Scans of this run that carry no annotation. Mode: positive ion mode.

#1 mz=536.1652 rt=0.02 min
149.0448 / 45%; 167.0553 / 18%; 221.0840 / 11%; 223.0635 / 10%; 225.0423 / 3%; 239.0946 / 6%; 281.0509 / 52%; 299.0616 / 100%; 326.9656 / 2%; 341.0180 / 7%; 344.9762 / 22%; 355.0693 / 2%; 359.0285 / 16%; 415.0361 / 45%; 503.1078 / 3%

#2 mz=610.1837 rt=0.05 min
149.0448 / 15%; 167.0551 / 6%; 221.0840 / 25%; 225.0432 / 2%; 239.0946 / 17%; 281.0511 / 11%; 285.0094 / 30%; 299.0615 / 22%; 344.9762 / 6%; 355.0696 / 100%; 400.9842 / 8%; 415.0365 / 10%; 418.9945 / 9%; 489.0562 / 2%

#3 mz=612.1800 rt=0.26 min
100.9769 / 5%; 149.0449 / 57%; 150.0448 / 6%; 151.0422 / 13%; 167.0552 / 26%; 221.0845 / 54%; 222.0859 / 11%; 223.0812 / 19%; 225.0436 / 8%; 239.0951 / 34%; 240.0965 / 9%; 241.0912 / 17%; 270.9763 / 8%; 281.0508 / 17%; 282.0529 / 7%; 283.0492 / 16%; 285.0095 / 85%; 286.0101 / 37%; 287.0066 / 64%; 299.0619 / 43%; 300.0627 / 16%; 301.0587 / 32%; 344.9745 / 13%; 346.9735 / 10%; 355.0699 / 65%; 356.0703 / 33%; 357.0675 / 100%; 400.9846 / 7%; 401.9840 / 5%; 402.9832 / 24%; 417.0356 / 8%; 418.9938 / 7%; 419.9906 / 6%; 420.9938 / 21%; 520.0627 / 4%; 574.9114 / 4%

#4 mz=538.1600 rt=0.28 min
134.9897 / 3%; 138.0427 / 3%; 149.0448 / 74%; 150.0438 / 4%; 151.0417 / 22%; 167.0552 / 28%; 168.0554 / 3%; 169.0530 / 4%; 221.0843 / 11%; 222.0858 / 3%; 223.0640 / 12%; 224.0638 / 3%; 225.0571 / 3%; 239.0958 / 6%; 241.0914 / 4%; 281.0506 / 48%; 282.0512 / 20%; 283.0482 / 59%; 299.0616 / 83%; 300.0623 / 45%; 301.0587 / 100%; 326.9646 / 3%; 328.9657 / 4%; 341.0184 / 3%; 343.0139 / 7%; 344.9765 / 9%; 345.9759 / 9%; 346.9743 / 30%; 359.0300 / 8%; 360.0294 / 6%; 361.0259 / 22%; 415.0365 / 9%; 416.0345 / 14%; 417.0345 / 76%; 500.9906 / 3%; 505.1068 / 7%

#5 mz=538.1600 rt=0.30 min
281.0386 / 9%; 282.1229 / 2%; 283.0410 / 12%; 493.3229 / 2%; 505.0850 / 37%; 519.7113 / 3%; 521.1050 / 100%; 521.9181 / 4%

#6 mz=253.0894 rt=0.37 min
126.0912 / 2%; 138.1288 / 21%; 139.0842 / 4%; 140.0761 / 4%; 141.1523 / 4%; 154.1978 / 8%; 156.1382 / 4%; 165.2117 / 3%; 169.1096 / 3%; 171.1664 / 2%; 179.1024 / 4%; 180.1500 / 34%; 181.1462 / 28%; 193.1815 / 12%; 195.2357 / 21%; 197.1984 / 5%; 207.1038 / 4%; 211.0837 / 6%; 212.0233 / 2%; 217.2499 / 15%; 225.2007 / 8%; 235.1871 / 100%; 236.2126 / 26%

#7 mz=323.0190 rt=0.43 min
97.1089 / 6%; 108.9910 / 3%; 131.1177 / 6%; 144.8928 / 3%; 149.1252 / 2%; 153.1785 / 14%; 155.1543 / 3%; 159.1287 / 4%; 163.0741 / 3%; 169.2101 / 6%; 181.1816 / 11%; 182.2247 / 3%; 185.0475 / 9%; 195.2265 / 7%; 197.2384 / 4%; 210.2039 / 4%; 217.1474 / 11%; 221.2576 / 8%; 247.3115 / 3%; 259.3090 / 6%; 262.1428 / 8%; 263.0381 / 11%; 265.0456 / 8%; 266.2834 / 13%; 277.2773 / 5%; 278.2075 / 2%; 279.1608 / 7%; 280.2245 / 5%; 281.2099 / 4%; 281.8894 / 5%; 288.3018 / 3%; 289.9258 / 10%; 299.9471 / 3%; 304.3770 / 14%; 305.2128 / 100%; 306.1148 / 13%

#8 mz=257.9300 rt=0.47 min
256.9628 / 19%; 257.0980 / 12%; 257.1523 / 31%; 257.1898 / 51%; 257.2255 / 11%; 257.2666 / 100%; 257.3013 / 11%; 257.9324 / 83%; 258.0057 / 50%; 258.0859 / 10%; 258.1349 / 10%; 258.1728 / 9%; 258.2230 / 8%; 258.2840 / 9%

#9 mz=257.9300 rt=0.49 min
59.0762 / 2%; 85.0378 / 4%; 94.9336 / 7%; 113.0624 / 3%; 158.8585 / 3%; 165.2029 / 2%; 168.0167 / 5%; 173.1296 / 3%; 177.1598 / 3%; 177.9661 / 7%; 181.0262 / 9%; 183.1910 / 8%; 184.0615 / 3%; 185.1275 / 7%; 197.0911 / 7%; 198.2091 / 4%; 199.2077 / 13%; 200.1078 / 6%; 201.0732 / 5%; 212.2393 / 3%; 213.1250 / 10%; 214.0446 / 2%; 214.9328 / 3%; 216.9570 / 8%; 222.8094 / 2%; 226.8926 / 3%; 229.0082 / 4%; 240.1407 / 82%; 241.1728 / 100%; 242.0872 / 9%

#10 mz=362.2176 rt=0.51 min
99.0493 / 62%; 149.0576 / 25%; 167.1644 / 3%; 173.0349 / 2%; 193.0156 / 4%; 201.2048 / 5%; 223.1567 / 4%; 233.2376 / 2%; 236.7640 / 2%; 245.7399 / 3%; 247.0733 / 100%; 247.9980 / 2%; 249.2688 / 4%; 265.2540 / 25%; 291.1322 / 3%; 302.9930 / 25%; 303.8711 / 4%; 305.1043 / 3%; 307.3005 / 3%; 318.2787 / 6%; 319.3154 / 2%; 320.0240 / 3%; 321.1435 / 13%; 322.1222 / 3%; 327.3662 / 6%; 328.2901 / 4%; 335.2752 / 8%; 345.1931 / 41%; 346.0392 / 30%; 348.2516 / 5%

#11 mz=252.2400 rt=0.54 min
113.1344 / 3%; 138.0787 / 39%; 140.1597 / 17%; 153.1227 / 26%; 155.1724 / 6%; 180.1873 / 100%; 195.2507 / 10%; 210.1708 / 2%; 224.2625 / 2%; 234.1977 / 6%; 235.2961 / 3%

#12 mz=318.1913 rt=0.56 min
97.1108 / 16%; 99.1017 / 52%; 107.0657 / 16%; 109.1466 / 24%; 111.0647 / 17%; 113.1033 / 6%; 123.1381 / 8%; 125.0528 / 7%; 131.1001 / 5%; 152.1905 / 17%; 157.1353 / 42%; 169.1020 / 13%; 178.9401 / 9%; 189.1855 / 6%; 195.1191 / 5%; 211.2680 / 11%; 213.2622 / 13%; 215.1290 / 29%; 225.1049 / 6%; 230.2277 / 11%; 237.1996 / 18%; 241.1912 / 6%; 243.2333 / 14%; 247.2188 / 15%; 255.2381 / 30%; 256.9640 / 6%; 258.0423 / 15%; 258.8786 / 9%; 261.2757 / 12%; 265.1161 / 5%; 273.1385 / 80%; 273.8644 / 10%; 277.1396 / 21%; 277.8170 / 10%; 283.0917 / 23%; 301.2595 / 100%

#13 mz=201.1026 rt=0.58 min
83.1023 / 6%; 93.1164 / 2%; 100.1374 / 10%; 113.0832 / 17%; 114.0896 / 19%; 141.9817 / 4%; 143.1391 / 10%; 144.1741 / 6%; 147.1476 / 3%; 150.8672 / 6%; 158.1801 / 6%; 160.0225 / 100%; 160.8895 / 5%; 163.1944 / 4%; 183.2188 / 65%; 184.0025 / 12%; 184.8242 / 8%

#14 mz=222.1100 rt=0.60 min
103.0929 / 2%; 108.1134 / 21%; 122.1017 / 4%; 130.0675 / 6%; 138.1221 / 13%; 161.1386 / 12%; 162.1519 / 31%; 163.1003 / 4%; 166.0522 / 6%; 175.9914 / 7%; 176.9796 / 10%; 178.1571 / 100%; 180.1249 / 30%; 181.0132 / 26%; 204.1859 / 64%; 213.8405 / 15%

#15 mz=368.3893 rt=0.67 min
108.8562 / 4%; 111.0907 / 5%; 123.9881 / 4%; 130.0767 / 3%; 139.0093 / 3%; 145.1610 / 7%; 154.1488 / 4%; 166.0631 / 3%; 176.1712 / 3%; 197.2473 / 4%; 203.1183 / 5%; 229.0799 / 3%; 239.1275 / 5%; 244.1056 / 5%; 251.2188 / 4%; 270.1704 / 4%; 271.1801 / 8%; 278.9632 / 11%; 280.0278 / 6%; 284.1432 / 5%; 287.7254 / 4%; 295.3041 / 4%; 295.9521 / 6%; 302.3784 / 4%; 308.1509 / 34%; 309.0792 / 25%; 312.0296 / 3%; 323.2547 / 26%; 324.1078 / 9%; 325.1997 / 9%; 327.1426 / 33%; 333.3057 / 20%; 340.4148 / 17%; 347.1111 / 13%; 350.3322 / 100%; 351.2231 / 68%

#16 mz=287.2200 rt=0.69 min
94.0292 / 2%; 96.1253 / 2%; 97.0044 / 3%; 124.9994 / 5%; 128.9532 / 6%; 139.8243 / 2%; 160.9749 / 4%; 177.0674 / 100%; 209.1434 / 2%; 213.1264 / 3%; 224.9658 / 6%; 254.0333 / 2%; 268.0057 / 2%

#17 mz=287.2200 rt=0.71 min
117.0200 / 3%; 124.8996 / 3%; 128.9955 / 12%; 137.0998 / 5%; 146.9661 / 5%; 159.1132 / 7%; 175.1575 / 4%; 177.0651 / 31%; 177.9892 / 11%; 184.1093 / 15%; 185.1248 / 23%; 187.1017 / 7%; 189.9075 / 4%; 194.9464 / 3%; 197.1125 / 9%; 199.0643 / 4%; 203.0271 / 4%; 206.1095 / 3%; 207.1144 / 6%; 215.1799 / 2%; 215.9952 / 4%; 222.1324 / 3%; 225.1037 / 3%; 227.1712 / 32%; 229.0583 / 11%; 241.1992 / 16%; 242.1505 / 9%; 243.1067 / 12%; 245.2094 / 67%; 246.0267 / 6%; 255.1151 / 4%; 259.1070 / 6%; 260.0308 / 5%; 269.1918 / 100%; 270.1884 / 5%

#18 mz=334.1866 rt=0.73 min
97.0778 / 16%; 101.0728 / 26%; 113.0578 / 45%; 115.0000 / 40%; 122.9707 / 12%; 127.1056 / 21%; 143.0217 / 8%; 157.1151 / 7%; 165.1375 / 9%; 167.1275 / 15%; 169.1122 / 16%; 171.1217 / 18%; 177.2260 / 6%; 187.2047 / 5%; 206.0745 / 6%; 208.2566 / 5%; 211.2144 / 4%; 231.2220 / 6%; 241.1708 / 9%; 242.0294 / 14%; 243.3010 / 16%; 253.2296 / 13%; 257.0658 / 6%; 260.1822 / 7%; 261.0139 / 6%; 271.2453 / 31%; 274.0585 / 12%; 275.0456 / 7%; 276.2022 / 5%; 289.1939 / 35%; 290.1569 / 17%; 293.0250 / 8%; 299.2269 / 17%; 306.6873 / 10%; 316.3124 / 73%; 317.1553 / 100%

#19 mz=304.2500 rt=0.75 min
67.0934 / 18%; 173.1657 / 31%; 179.1951 / 7%; 183.1362 / 38%; 187.0642 / 6%; 188.8134 / 12%; 201.0901 / 7%; 217.1988 / 13%; 224.1857 / 14%; 231.2398 / 10%; 235.0560 / 11%; 239.7600 / 5%; 242.0680 / 10%; 243.8511 / 64%; 259.1290 / 14%; 260.2036 / 26%; 261.1405 / 17%; 262.8979 / 69%; 268.0862 / 8%; 269.1446 / 9%; 275.3251 / 7%; 286.3021 / 100%; 287.2722 / 77%

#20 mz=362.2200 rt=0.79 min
97.0194 / 16%; 99.0902 / 7%; 113.0918 / 7%; 115.0276 / 14%; 123.1313 / 7%; 131.0617 / 6%; 147.0548 / 6%; 159.0636 / 9%; 187.1376 / 12%; 197.1385 / 15%; 198.0145 / 8%; 215.2225 / 8%; 219.2639 / 10%; 232.2882 / 61%; 255.2010 / 19%; 257.2626 / 8%; 258.2292 / 25%; 264.1031 / 7%; 265.0027 / 14%; 274.1307 / 11%; 281.2208 / 31%; 287.2415 / 10%; 288.3128 / 12%; 299.2545 / 100%; 302.0261 / 67%; 303.0151 / 72%; 304.1182 / 7%; 317.0831 / 70%; 318.2142 / 19%; 319.1594 / 25%; 320.8886 / 32%; 322.0037 / 7%; 327.3890 / 9%; 343.1498 / 7%; 344.2711 / 76%; 345.2061 / 91%

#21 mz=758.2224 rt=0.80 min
113.0528 / 5%; 123.8701 / 6%; 131.0407 / 7%; 149.0451 / 62%; 167.0556 / 25%; 181.0767 / 6%; 184.0732 / 14%; 221.0836 / 36%; 225.0438 / 32%; 239.0946 / 27%; 281.0513 / 52%; 285.0085 / 18%; 295.0992 / 7%; 299.0615 / 100%; 316.2721 / 6%; 334.8404 / 6%; 341.0177 / 30%; 344.9789 / 13%; 355.0687 / 49%; 359.0280 / 66%; 409.9594 / 6%; 415.0358 / 47%; 429.0905 / 18%; 736.7303 / 6%

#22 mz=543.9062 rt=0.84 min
180.1298 / 8%; 209.1438 / 21%; 216.1707 / 13%; 284.1662 / 8%; 302.0610 / 11%; 355.3064 / 34%; 357.1735 / 10%; 364.2689 / 8%; 383.4393 / 28%; 386.2146 / 16%; 402.3407 / 8%; 403.4357 / 23%; 412.3535 / 13%; 430.0302 / 10%; 435.3861 / 13%; 436.1924 / 10%; 439.4538 / 8%; 442.0850 / 8%; 445.1331 / 20%; 446.2071 / 8%; 454.0990 / 17%; 458.8242 / 20%; 460.1526 / 10%; 462.3051 / 16%; 481.1222 / 45%; 483.2717 / 9%; 484.2356 / 15%; 485.3581 / 16%; 499.4222 / 35%; 500.2421 / 13%; 508.1211 / 10%; 513.5637 / 11%; 525.3559 / 56%; 526.2013 / 55%; 527.1578 / 100%; 535.7574 / 16%

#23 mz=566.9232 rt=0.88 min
165.1661 / 14%; 323.3063 / 12%; 375.2754 / 12%; 383.3411 / 18%; 386.3479 / 14%; 393.0205 / 17%; 433.1314 / 27%; 452.9238 / 18%; 455.4016 / 12%; 469.5191 / 11%; 477.1572 / 17%; 481.9797 / 18%; 483.0951 / 13%; 491.3615 / 15%; 503.3472 / 13%; 505.1794 / 27%; 506.9339 / 100%; 508.0226 / 25%; 509.2868 / 19%; 511.5040 / 20%; 514.4227 / 15%; 520.3140 / 13%; 522.2457 / 67%; 523.6307 / 25%; 525.0928 / 15%; 526.0340 / 71%; 531.3594 / 22%; 536.7124 / 34%; 544.3621 / 20%; 544.9784 / 17%; 548.8473 / 77%; 549.5582 / 73%; 550.5504 / 12%; 556.1847 / 13%; 557.6721 / 35%; 558.5421 / 34%

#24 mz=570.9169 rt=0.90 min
197.0690 / 11%; 255.0657 / 10%; 265.1545 / 9%; 290.9280 / 9%; 297.2463 / 9%; 323.1934 / 10%; 339.2718 / 8%; 381.1979 / 12%; 383.2097 / 9%; 419.2757 / 12%; 426.8661 / 14%; 441.4577 / 9%; 450.3573 / 11%; 455.0656 / 18%; 468.4944 / 11%; 473.1552 / 27%; 481.1377 / 24%; 483.2378 / 9%; 487.0891 / 11%; 489.3609 / 14%; 501.3593 / 11%; 506.8045 / 11%; 507.4397 / 16%; 508.3599 / 13%; 509.1156 / 11%; 510.1316 / 19%; 511.2450 / 36%; 521.0463 / 10%; 525.9271 / 33%; 526.9872 / 28%; 529.9958 / 22%; 535.0251 / 17%; 548.2542 / 27%; 552.2673 / 29%; 553.0980 / 100%; 554.1347 / 24%

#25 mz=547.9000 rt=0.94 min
123.1523 / 13%; 139.0459 / 11%; 185.1305 / 19%; 232.1609 / 11%; 285.1256 / 17%; 350.0092 / 11%; 377.2509 / 17%; 411.1702 / 19%; 414.4270 / 14%; 418.7156 / 15%; 440.1923 / 15%; 443.0520 / 23%; 453.2893 / 13%; 459.1378 / 12%; 460.6505 / 12%; 463.1349 / 27%; 467.4027 / 27%; 472.2907 / 20%; 473.3943 / 13%; 474.2624 / 11%; 476.5806 / 21%; 485.0826 / 22%; 486.9699 / 11%; 488.0466 / 48%; 489.2409 / 25%; 490.5078 / 22%; 503.2414 / 37%; 506.0863 / 13%; 513.3959 / 17%; 517.3240 / 14%; 523.1803 / 13%; 528.1702 / 13%; 529.3201 / 44%; 530.1899 / 100%; 531.2396 / 60%; 539.9178 / 17%

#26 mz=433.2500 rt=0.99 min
127.1228 / 9%; 141.1431 / 21%; 157.0930 / 5%; 166.1986 / 6%; 210.9937 / 14%; 243.0948 / 6%; 261.3275 / 8%; 275.1608 / 12%; 285.2963 / 6%; 289.2445 / 15%; 293.0682 / 20%; 302.0719 / 5%; 313.1471 / 9%; 316.1776 / 9%; 316.9922 / 9%; 321.0212 / 54%; 321.9684 / 11%; 323.0237 / 59%; 342.9860 / 13%; 345.0901 / 25%; 352.1290 / 27%; 361.7815 / 5%; 370.1735 / 18%; 373.0828 / 41%; 374.1364 / 12%; 375.4115 / 19%; 387.2680 / 13%; 388.3800 / 23%; 389.1567 / 25%; 389.9961 / 15%; 391.1123 / 18%; 393.2320 / 10%; 398.3972 / 13%; 406.5016 / 8%; 415.1774 / 100%; 416.2711 / 65%

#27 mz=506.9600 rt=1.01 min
162.1747 / 4%; 179.0950 / 4%; 186.1291 / 4%; 205.2434 / 9%; 227.1568 / 12%; 262.2083 / 8%; 267.1033 / 5%; 290.1224 / 5%; 310.3531 / 6%; 327.1107 / 5%; 342.1878 / 5%; 363.1384 / 6%; 364.4223 / 5%; 367.0494 / 5%; 374.1962 / 5%; 386.0887 / 9%; 387.2708 / 5%; 403.1713 / 12%; 408.2267 / 7%; 409.0384 / 8%; 425.0325 / 8%; 432.1888 / 6%; 433.3387 / 10%; 445.4915 / 6%; 447.0663 / 32%; 448.4082 / 8%; 449.2333 / 33%; 461.3530 / 7%; 462.1954 / 21%; 470.4410 / 6%; 471.4043 / 5%; 477.0204 / 9%; 480.9558 / 4%; 485.4881 / 9%; 489.1191 / 100%; 489.8052 / 6%

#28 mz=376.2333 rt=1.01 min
100.0380 / 15%; 109.1009 / 15%; 156.0443 / 26%; 207.8643 / 17%; 296.8630 / 100%; 303.1880 / 16%; 314.8744 / 31%; 319.1952 / 15%

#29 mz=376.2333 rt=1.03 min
156.1068 / 7%; 169.0865 / 5%; 191.1996 / 5%; 201.1892 / 5%; 213.2617 / 7%; 221.0869 / 3%; 247.2053 / 7%; 251.3004 / 4%; 255.0403 / 3%; 256.8521 / 3%; 261.1248 / 10%; 271.1776 / 4%; 275.2013 / 4%; 279.0450 / 7%; 281.3419 / 5%; 287.0735 / 3%; 292.0209 / 4%; 293.2553 / 7%; 300.0928 / 4%; 314.1717 / 12%; 315.3257 / 8%; 316.9159 / 38%; 318.1201 / 4%; 319.1461 / 6%; 323.3583 / 3%; 331.3167 / 5%; 332.2274 / 10%; 333.1582 / 19%; 334.0830 / 6%; 334.9057 / 12%; 342.1386 / 9%; 354.7756 / 3%; 359.2079 / 100%; 360.1604 / 20%; 362.1526 / 3%; 369.1658 / 3%

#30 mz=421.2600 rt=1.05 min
109.1454 / 4%; 113.0253 / 4%; 123.1000 / 3%; 155.0578 / 19%; 193.1719 / 4%; 221.1893 / 8%; 239.2981 / 5%; 277.1796 / 5%; 281.0086 / 7%; 289.3322 / 10%; 291.3181 / 6%; 293.0097 / 4%; 299.9819 / 6%; 300.7962 / 5%; 311.3190 / 8%; 314.2854 / 4%; 320.8693 / 4%; 323.2953 / 13%; 331.8441 / 12%; 340.2915 / 9%; 345.1106 / 7%; 346.1616 / 4%; 350.1487 / 4%; 358.1782 / 25%; 359.0504 / 25%; 361.0659 / 44%; 363.2324 / 14%; 375.1488 / 8%; 376.3566 / 100%; 377.3002 / 13%; 379.4523 / 11%; 380.1340 / 7%; 386.2917 / 7%; 403.2574 / 92%; 404.3214 / 31%; 405.1937 / 4%

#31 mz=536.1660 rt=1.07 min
149.0450 / 48%; 167.0555 / 19%; 221.0844 / 10%; 223.0638 / 9%; 225.0430 / 4%; 239.0949 / 7%; 281.0513 / 55%; 299.0619 / 100%; 341.0177 / 8%; 344.9766 / 22%; 359.0287 / 16%; 415.0367 / 44%; 503.1076 / 3%

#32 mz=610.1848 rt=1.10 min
149.0448 / 15%; 167.0553 / 6%; 221.0841 / 24%; 225.0425 / 3%; 239.0947 / 15%; 281.0510 / 13%; 285.0095 / 29%; 299.0616 / 21%; 344.9760 / 6%; 355.0699 / 100%; 400.9843 / 9%; 415.0362 / 10%; 418.9947 / 8%; 489.0560 / 2%

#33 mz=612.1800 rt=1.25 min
149.0446 / 21%; 151.0414 / 3%; 167.0549 / 8%; 221.0843 / 26%; 222.0848 / 7%; 223.0804 / 12%; 225.0422 / 3%; 239.0945 / 19%; 240.0949 / 4%; 241.0913 / 9%; 281.0511 / 11%; 282.0522 / 3%; 283.0486 / 9%; 285.0094 / 24%; 286.0099 / 10%; 287.0064 / 20%; 299.0616 / 16%; 300.0612 / 7%; 301.0590 / 17%; 344.9758 / 3%; 346.9739 / 5%; 355.0697 / 57%; 356.0701 / 37%; 357.0671 / 100%; 400.9841 / 3%; 401.9797 / 3%; 402.9824 / 10%; 415.0439 / 4%; 416.0397 / 3%; 417.0349 / 13%; 419.9941 / 3%; 420.9910 / 8%; 460.2202 / 2%; 491.0634 / 3%

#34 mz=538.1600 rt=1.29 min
125.0877 / 2%; 149.0450 / 62%; 150.0440 / 9%; 151.0418 / 20%; 167.0557 / 23%; 168.0552 / 7%; 169.0508 / 7%; 178.1555 / 2%; 216.2266 / 3%; 221.0851 / 8%; 222.0876 / 3%; 223.0648 / 12%; 224.0646 / 3%; 225.0581 / 9%; 225.9179 / 2%; 239.0955 / 7%; 281.0512 / 43%; 282.0512 / 17%; 283.0483 / 49%; 299.0620 / 82%; 300.0625 / 40%; 301.0589 / 100%; 307.1566 / 2%; 343.0144 / 9%; 344.9785 / 11%; 345.9765 / 8%; 346.9749 / 26%; 359.0293 / 7%; 360.0295 / 6%; 361.0262 / 17%; 415.0366 / 10%; 416.0374 / 8%; 417.0345 / 68%; 505.1021 / 6%

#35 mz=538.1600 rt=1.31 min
281.0573 / 9%; 282.0047 / 5%; 282.9972 / 12%; 505.1416 / 36%; 519.8558 / 5%; 521.1857 / 100%

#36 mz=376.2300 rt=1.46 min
113.1531 / 6%; 127.1618 / 4%; 153.1955 / 5%; 154.8292 / 9%; 157.1004 / 4%; 169.0792 / 13%; 203.1790 / 7%; 211.1747 / 4%; 213.2002 / 7%; 218.0182 / 4%; 246.2506 / 12%; 256.2911 / 6%; 285.3543 / 8%; 291.0124 / 4%; 292.0136 / 7%; 293.1605 / 4%; 294.0510 / 5%; 295.3491 / 21%; 297.2665 / 4%; 299.2638 / 9%; 313.2123 / 57%; 314.2483 / 6%; 316.1021 / 18%; 317.0016 / 28%; 318.2754 / 6%; 328.1951 / 4%; 331.2492 / 58%; 332.0240 / 12%; 333.0856 / 6%; 334.3038 / 6%; 335.0190 / 11%; 341.2212 / 41%; 344.1983 / 7%; 350.2754 / 4%; 358.2702 / 100%; 359.1421 / 94%

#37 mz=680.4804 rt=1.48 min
177.0870 / 12%; 197.1033 / 13%; 226.0042 / 12%; 229.0964 / 14%; 259.0220 / 11%; 311.3726 / 17%; 348.0197 / 17%; 373.1196 / 12%; 399.2953 / 13%; 401.3140 / 11%; 409.2182 / 16%; 427.0652 / 16%; 437.0412 / 11%; 495.5966 / 21%; 499.3876 / 11%; 549.4833 / 13%; 557.9278 / 16%; 558.9814 / 13%; 560.3784 / 30%; 575.5026 / 27%; 578.0070 / 13%; 582.4941 / 46%; 595.2201 / 28%; 599.4929 / 17%; 601.5057 / 14%; 608.2826 / 19%; 616.0915 / 31%; 619.9972 / 48%; 621.1592 / 26%; 624.7089 / 45%; 645.5512 / 28%; 652.9654 / 11%; 662.1993 / 100%; 662.9937 / 75%; 663.6799 / 86%; 671.8265 / 12%

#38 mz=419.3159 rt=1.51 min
123.0490 / 18%; 148.9987 / 18%; 170.9972 / 7%; 191.1689 / 12%; 224.1393 / 8%; 237.8611 / 8%; 275.2738 / 72%; 288.9269 / 8%; 293.1105 / 44%; 297.2332 / 10%; 299.0020 / 10%; 303.2051 / 14%; 304.1735 / 6%; 321.0269 / 13%; 331.1665 / 12%; 335.1944 / 9%; 337.3243 / 8%; 338.3575 / 9%; 343.7571 / 12%; 345.2234 / 9%; 347.1038 / 12%; 355.3037 / 6%; 356.3606 / 15%; 359.0698 / 43%; 359.9701 / 28%; 361.1977 / 12%; 363.1188 / 11%; 374.2655 / 24%; 375.0506 / 23%; 376.0058 / 11%; 376.8532 / 18%; 377.9883 / 11%; 384.2661 / 7%; 389.3049 / 9%; 401.1181 / 100%; 402.0193 / 30%

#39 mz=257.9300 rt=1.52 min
136.0315 / 6%; 219.9450 / 6%; 257.9323 / 100%

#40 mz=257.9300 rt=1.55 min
83.1125 / 4%; 113.0601 / 2%; 119.0536 / 12%; 127.0898 / 8%; 137.0199 / 2%; 141.1724 / 2%; 141.9796 / 3%; 146.0707 / 3%; 152.9651 / 4%; 165.0130 / 5%; 167.0388 / 5%; 169.1082 / 6%; 170.1641 / 4%; 173.1152 / 12%; 184.1023 / 8%; 186.1842 / 7%; 198.1314 / 25%; 199.1093 / 4%; 201.1523 / 4%; 202.1049 / 3%; 211.0711 / 3%; 212.1156 / 31%; 213.0826 / 8%; 214.0273 / 8%; 215.0623 / 5%; 216.0454 / 5%; 216.9823 / 36%; 221.2370 / 7%; 222.7992 / 19%; 225.8941 / 3%; 230.1695 / 3%; 231.0226 / 4%; 239.1186 / 58%; 240.1218 / 62%; 241.1252 / 100%; 241.7976 / 3%

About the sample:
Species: Homo sapiens
Mass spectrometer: LTQ Orbitrap Velos
Run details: time: 0 h; method: lipidomics LC-MS/MS positive mode, HSS T3 column, LTQ Orbitrap Velos; treatment: icMERS-CoV infection; material: primary human airway epithelial cells
Data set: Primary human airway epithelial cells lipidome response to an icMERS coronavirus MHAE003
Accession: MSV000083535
